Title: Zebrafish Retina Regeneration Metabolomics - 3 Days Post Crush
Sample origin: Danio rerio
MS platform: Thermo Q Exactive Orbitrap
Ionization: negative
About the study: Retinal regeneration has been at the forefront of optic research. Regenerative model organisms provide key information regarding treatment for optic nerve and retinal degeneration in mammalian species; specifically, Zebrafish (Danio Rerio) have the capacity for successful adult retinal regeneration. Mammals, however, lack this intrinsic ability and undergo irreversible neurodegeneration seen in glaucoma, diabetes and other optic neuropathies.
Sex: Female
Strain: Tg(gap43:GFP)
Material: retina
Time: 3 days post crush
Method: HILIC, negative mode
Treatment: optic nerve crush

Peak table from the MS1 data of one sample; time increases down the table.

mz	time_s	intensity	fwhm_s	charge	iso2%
182.032	245	5.8e5	7	-	-
400.102	245	3.8e5	7	-	-
150.060	245	2.9e5	9	-	-
330.070	245	2.9e5	10	-	-
241.903	245	2.8e5	13	-	-
175.001	245	2.7e5	12	-	-
156.030	245	2.4e5	4	-	-
188.056	245	2.0e5	6	-	-
185.003	245	1.9e5	12	-	-
76.262	245	1.6e5	10	-	-
346.061	245	1.5e5	6	-	-
181.048	245	1.5e5	9	-	-
266.090	245	1.3e5	7	-	-
205.035	245	1.1e5	15	-	-
208.934	246	1.8e6	7	-	-
252.942	246	1.4e6	7	-	-
198.954	246	1.3e6	8	-	-
140.975	246	1.1e6	4	-	-
261.128	246	5.1e5	5	-	-
267.086	246	4.6e5	9	-	-
181.050	246	4.0e5	9	-	-
197.958	246	3.4e5	7	-	-
170.833	246	3.4e5	17	-	-
261.020	246	3.2e5	4	-	-
238.049	246	3.2e5	9	-	-
99.925	246	2.5e5	10	-	-
253.942	246	2.3e5	13	-	-
173.038	246	2.0e5	4	-	-
150.889	246	1.9e5	6	-	-
209.934	246	1.7e5	13	-	-
303.103	246	1.7e5	7	-	-
464.110	246	1.6e5	7	-	-
169.063	246	1.4e5	12	-	-
371.048	246	1.2e5	16	-	-
192.052	246	1.2e5	9	-	-
87.726	246	1.2e5	9	-	-
178.037	247	1.2e6	5	-	-
70.945	247	1.1e6	5	-	-
210.931	247	7.0e5	7	-	-
293.070	247	5.6e5	6	-	-
